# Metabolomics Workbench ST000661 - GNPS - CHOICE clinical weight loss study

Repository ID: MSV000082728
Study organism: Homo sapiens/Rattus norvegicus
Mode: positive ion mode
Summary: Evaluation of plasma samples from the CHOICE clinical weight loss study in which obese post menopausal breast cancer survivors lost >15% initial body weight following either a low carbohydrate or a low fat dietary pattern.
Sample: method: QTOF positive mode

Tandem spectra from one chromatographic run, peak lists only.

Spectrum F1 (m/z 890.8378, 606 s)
264.2691|4
575.5002|67
577.5196|88
591.4943|6
601.5191|8
603.5332|100
608.5959|6
610.4934|6
617.5146|4
622.4844|5
872.8420|9
873.7518|11
879.7396|5
890.8452|24

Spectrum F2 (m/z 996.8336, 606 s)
131.0875|5
269.2252|5
293.2277|5
311.2361|7
337.2732|5
339.2890|10
599.5032|10
601.5163|73
623.5022|10
625.5129|19
647.5007|35
649.5156|90
651.5330|100
675.5350|17
697.5253|14
723.5387|5
979.7731|24
993.6083|4

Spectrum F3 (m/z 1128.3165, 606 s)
207.0330|1
221.0885|2
281.0484|3
281.0623|1
281.0765|1
295.1022|1
295.1167|1
341.0242|6
355.0674|18
355.0975|6
369.1145|4
429.0947|11
651.1509|3
651.5312|8
697.5203|2
1128.3090|100

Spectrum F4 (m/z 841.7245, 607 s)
95.0844|2
184.0732|1
236.2363|3
243.2268|1
261.2228|2
264.2761|5
339.2898|2
511.4406|2
559.4650|5
559.5651|1
561.5021|1
563.4946|6
573.4918|1
585.4848|4
585.5142|2
585.5809|9
587.4945|2
599.4985|10
601.5263|3
603.5157|2
612.6058|2
715.6211|2
764.5368|2
776.5436|2
823.7192|9
823.7616|6
839.0289|5
841.7209|100

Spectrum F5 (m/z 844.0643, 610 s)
184.0683|19
262.2562|30
263.2558|55
264.2646|53
825.6704|100

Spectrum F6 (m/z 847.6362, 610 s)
547.4713|23
548.4749|37
549.4874|58
550.4909|100
552.5040|7
573.4870|48
574.4905|95
575.5026|43
576.5056|86
578.5184|6
601.5180|15
602.5223|34
812.7185|4
830.7303|20

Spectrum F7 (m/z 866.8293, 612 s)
236.2380|1
262.2528|5
264.2686|16
364.3586|2
577.5228|1
584.5755|3
586.5891|12
610.5926|2
612.5970|2
864.0991|1
866.8297|100

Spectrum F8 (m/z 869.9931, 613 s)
262.2550|31
264.2708|98
265.2707|75
266.2817|22
287.2368|19
364.3521|16
575.5054|66
588.5912|100
589.6019|40
851.7351|64

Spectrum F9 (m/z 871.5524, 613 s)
195.0342|6
573.4797|17
573.5084|7
575.5037|100
575.5585|4
576.5090|6
577.5288|16
599.5063|75
600.4979|4
601.5181|24
855.7492|34

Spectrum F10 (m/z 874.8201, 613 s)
263.2368|5
573.4869|8
574.4907|25
575.4991|58
576.5057|100
577.5087|98
578.5206|14
579.5241|14
599.5023|22
600.5062|73
601.5097|83
602.5212|18
603.5237|21
839.7388|8
857.7491|69
871.9955|6

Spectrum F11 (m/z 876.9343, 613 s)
263.2365|4
574.4905|10
575.4974|31
576.5023|65
577.5073|100
578.5121|93
579.5152|69
580.5270|9
581.5320|7
599.4995|7
600.5046|29
601.5071|61
602.5123|67
603.5152|63
604.5305|13
605.5275|11
841.7393|6
858.7432|5
859.7556|64
874.7774|4

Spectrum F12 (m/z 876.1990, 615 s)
261.2218|4
263.2322|4
264.2406|4
315.2792|4
574.4899|15
575.4996|48
576.5034|67
577.5073|100
578.5154|88
579.5193|26
580.5276|28
599.4942|4
600.5063|28
601.5095|58
602.5143|63
603.5312|18
604.5297|12
604.5567|5
840.7437|7
858.7551|61

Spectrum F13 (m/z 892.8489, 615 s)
262.2527|8
264.2688|9
575.3654|1
575.5082|1
577.5187|6
603.5336|1
610.6003|1
612.4988|1
612.6082|16
827.6566|1
857.7112|1
874.8336|1
877.7233|10
889.9272|1
892.8482|100

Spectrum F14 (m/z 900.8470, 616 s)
575.5022|5
576.5067|9
577.5093|10
599.5015|25
600.5060|73
601.5109|100
602.5215|92
603.5248|99
604.5366|20
605.5397|22
626.5211|9
627.5258|12
865.7534|10
883.7643|79
897.9296|6

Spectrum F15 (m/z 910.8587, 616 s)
203.1794|5
269.2256|6
287.2375|9
327.2907|5
337.2740|5
339.2898|10
563.5012|8
577.5167|25
589.5184|100
591.5340|9
599.5005|4
600.5049|6
601.5150|13
602.5214|7
603.5300|9
611.5010|27
612.6097|4
613.5185|20
623.5009|19
625.5195|20
630.6141|4
637.5200|13
651.5349|5
892.8458|29
893.7608|42

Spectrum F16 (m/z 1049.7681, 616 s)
116.9683|9
195.0362|100
891.7410|7
1049.7593|99

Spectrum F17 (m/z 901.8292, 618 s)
265.2556|7
288.2410|7
313.2762|9
339.2903|12
340.2966|8
551.4971|8
552.5040|8
575.5035|21
576.5037|17
577.5157|64
578.5176|65
579.5251|78
580.5273|46
597.4911|8
599.5006|44
600.5040|35
601.5107|100
602.5136|75
603.5278|82
604.5270|63
605.5402|28
606.5427|24
625.5191|26
626.5218|16
627.5264|39
628.5296|37
866.7624|8
884.7662|96

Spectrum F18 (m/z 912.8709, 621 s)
284.2959|4
564.5291|5
565.5208|3
566.5251|5
567.5237|3
587.5052|6
589.5195|17
599.5007|41
601.5175|19
603.5300|5
613.5193|34
615.5331|83
617.5508|6
625.5187|10
627.5345|16
630.6187|21
632.6301|52
648.6265|8
650.6432|14
894.8621|28
895.7682|49
912.8693|100

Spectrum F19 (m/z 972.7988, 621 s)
213.1718|2
267.2735|2
269.2264|2
311.2344|3
341.3054|1
576.5095|4
577.5183|5
578.5299|4
603.5278|6
625.5209|3
627.5270|8
627.5579|5
637.3421|1
649.5148|1
651.5307|11
653.5312|1
671.4924|1
763.5254|3
847.5378|4
847.5809|1
847.6035|2
868.4677|3
877.5766|1
953.7339|10
953.7656|7
953.8063|2
972.7981|100

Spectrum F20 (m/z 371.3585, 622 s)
114.9508|4
116.9687|61
149.1286|4
161.0348|5
184.8559|8
195.0356|100
257.2189|5
268.9478|13
295.0006|5
310.9947|19
329.0085|32
353.0399|5
371.3570|74

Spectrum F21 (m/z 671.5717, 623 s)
287.2755|4
356.0648|5
369.3630|17
463.3519|8
671.5710|100

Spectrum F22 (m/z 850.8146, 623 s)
549.4866|8
550.4901|24
551.4975|35
552.5068|43
553.5098|43
575.5021|22
576.5063|82
577.5098|100
578.5203|18
579.5243|20
605.5383|4

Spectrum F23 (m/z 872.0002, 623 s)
263.2558|74
264.2671|100
265.2735|59
266.2720|39
313.2759|20
393.3935|5
574.4858|6
575.4931|12
575.5034|27
575.5206|6
576.5087|33
587.5867|18
587.5987|30
613.6091|34
614.6009|31
615.6169|56

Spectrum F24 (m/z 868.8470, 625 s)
236.2375|1
262.2529|10
264.2677|7
364.3603|1
392.3925|2
530.5005|1
586.5914|5
612.6069|10
614.6201|2
614.6476|1
866.0933|1
868.8463|100

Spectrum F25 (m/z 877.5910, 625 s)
575.5010|18
576.5053|64
577.5105|100
578.5173|98
579.5228|78
580.5280|43
601.5193|18
602.5200|68
603.5242|93
604.5280|62
605.5420|6
859.7609|6
860.7694|16

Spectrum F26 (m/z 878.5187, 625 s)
240.2375|4
575.5018|11
576.5067|44
577.5082|78
578.5128|100
579.5234|76
580.5256|43
581.5195|6
601.5300|5
602.5175|31
603.5229|61
604.5250|71
605.5357|20
606.5416|5
860.7562|4
860.7702|11
861.7864|9

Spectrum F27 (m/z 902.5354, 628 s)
563.5004|9
575.5009|4
577.5164|10
578.5228|11
579.5242|5
589.5169|6
599.5020|11
600.5030|29
601.5172|54
602.5209|100
603.5286|84
604.5369|86
605.5386|43
606.5517|5
627.5345|4
628.5368|13
629.5399|7
866.7659|4
884.7761|25
885.7804|27

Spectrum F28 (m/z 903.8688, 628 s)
577.5132|4
578.5187|9
579.5241|9
580.5286|6
600.5048|13
601.5109|34
602.5184|62
603.5249|91
604.5307|100
605.5399|75
606.5431|61
607.5550|4
628.5355|5
629.5408|12
630.5449|11
868.7725|6
886.7831|49

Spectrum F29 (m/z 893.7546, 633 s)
135.1173|3
239.2367|8
247.2431|7
265.2528|14
313.2741|5
339.2899|9
575.5025|5
575.7009|5
577.5176|71
578.5360|17
578.7510|4
578.8959|5
579.0997|3
601.6339|5
603.5320|67
605.5433|4
876.7995|4
893.7524|100

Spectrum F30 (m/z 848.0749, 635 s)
184.0681|6
475.3395|64
547.4747|49
548.4736|10
549.4816|29
549.5295|39
550.4962|88
550.5253|69
551.4889|20
573.4745|20
573.5049|50
574.4782|100
575.5038|80
576.4858|40
576.5149|50
591.5410|61
602.5178|10
787.6841|39
829.7410|12

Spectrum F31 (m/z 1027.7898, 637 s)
168.9816|7
195.0340|54
577.5201|6
603.5494|22
681.5649|6
757.5466|6
881.7634|20
884.7656|9
942.7192|10
957.7928|100
967.7838|14
997.8470|16
1027.7855|61

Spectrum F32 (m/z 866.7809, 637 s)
217.0210|5
564.5172|5
565.5190|36
566.5230|100
567.5239|93
577.5154|27
578.5200|99
579.5263|83
583.5219|5
584.5323|7
591.5299|23
592.5367|88
592.5869|5
593.5408|99
671.5933|4
781.5447|5
808.5867|4
864.0337|4
864.0710|5

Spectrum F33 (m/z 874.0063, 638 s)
263.2363|9
338.2804|8
549.4346|6
566.5193|4
573.4847|11
574.4851|17
575.5081|38
576.5090|100
577.5142|4
578.5259|28
591.5397|24
592.5329|9
599.5120|45
600.5075|69
601.5275|16
602.5310|47
615.6536|9
616.6375|9
856.7441|41

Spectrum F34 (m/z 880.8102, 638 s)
576.5085|1
577.5135|3
578.5220|10
579.5245|19
580.5269|23
581.5311|15
582.5481|2
583.5450|2
603.5342|1
604.5327|4
605.5404|10
606.5424|16
607.5477|12
863.7903|1
880.8112|100

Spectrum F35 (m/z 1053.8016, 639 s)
195.0340|86
617.5591|6
706.6240|7
993.8323|8
1053.7904|100

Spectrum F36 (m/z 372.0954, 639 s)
81.0729|14
83.0805|14
95.0951|34
116.9670|16
133.0977|17
134.1060|41
135.1094|12
136.1205|29
147.1151|49
148.1181|84
149.1341|49
150.1343|31
151.1449|25
161.1348|32
162.1360|16
164.1475|26
173.1286|13
178.1603|20
188.1510|53
195.0366|48
196.0411|49
216.1808|15
230.1953|38
260.2381|16
289.2838|26
310.9984|27
330.0060|37
356.0759|100

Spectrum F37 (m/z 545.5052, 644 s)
60.0865|5
81.0738|3
95.1030|3
137.1324|8
179.1845|7
184.0684|28
203.1782|11
215.1817|8
231.2100|10
545.5099|100

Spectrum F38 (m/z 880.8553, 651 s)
551.4982|8
577.5209|4
578.5206|14
579.5344|100
580.5396|16
581.5406|15
605.5507|5
606.5540|15
607.5627|70

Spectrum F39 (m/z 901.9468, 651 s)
549.5123|4
578.5193|8
599.5060|12
601.5187|30
602.5185|100
603.5283|33
604.5347|44
606.5698|4
628.5350|14
883.8666|5
884.7745|23
884.8090|7

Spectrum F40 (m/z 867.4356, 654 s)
579.5342|100
580.5377|18

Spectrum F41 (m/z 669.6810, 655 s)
369.3512|71
370.3552|100

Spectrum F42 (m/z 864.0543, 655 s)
563.5359|44
564.5414|90
577.5200|8
578.5244|29
589.5508|51
590.5594|100
604.5325|8
673.5825|5
846.7999|19

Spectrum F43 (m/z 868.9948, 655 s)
579.5336|28
580.5375|91
581.5406|100

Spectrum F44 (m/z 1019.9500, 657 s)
369.3514|43
737.6936|4
1019.9500|100

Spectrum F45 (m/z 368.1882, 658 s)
119.0865|25
135.1234|9
147.1142|100
161.1301|48
175.1446|50
189.1637|41
203.1781|11
233.2250|23
243.2155|23
257.2203|48
287.2738|57

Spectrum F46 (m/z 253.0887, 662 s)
59.0646|43
114.9540|4
116.9691|81
134.9781|7
152.9897|5
195.0361|100
253.0887|8

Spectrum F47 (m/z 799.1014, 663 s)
217.0184|43
411.0467|100
587.0639|6
605.0762|30
799.1036|15

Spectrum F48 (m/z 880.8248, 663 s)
551.5046|4
579.5370|71
593.5504|10
600.5108|3
607.5645|40
635.5889|4
880.8290|100

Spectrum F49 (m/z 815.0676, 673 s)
324.9084|7
427.0109|52
603.0315|100
621.0394|94
797.0562|67
815.0665|40

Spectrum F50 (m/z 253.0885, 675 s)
59.0647|47
116.9688|84
134.9798|8
195.0369|100
253.0900|8

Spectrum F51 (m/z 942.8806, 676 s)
577.5159|7
599.5048|15
601.5219|10
643.5966|35
645.6172|100
669.6165|16
671.6347|16
882.6010|4
882.8944|5
925.8645|35
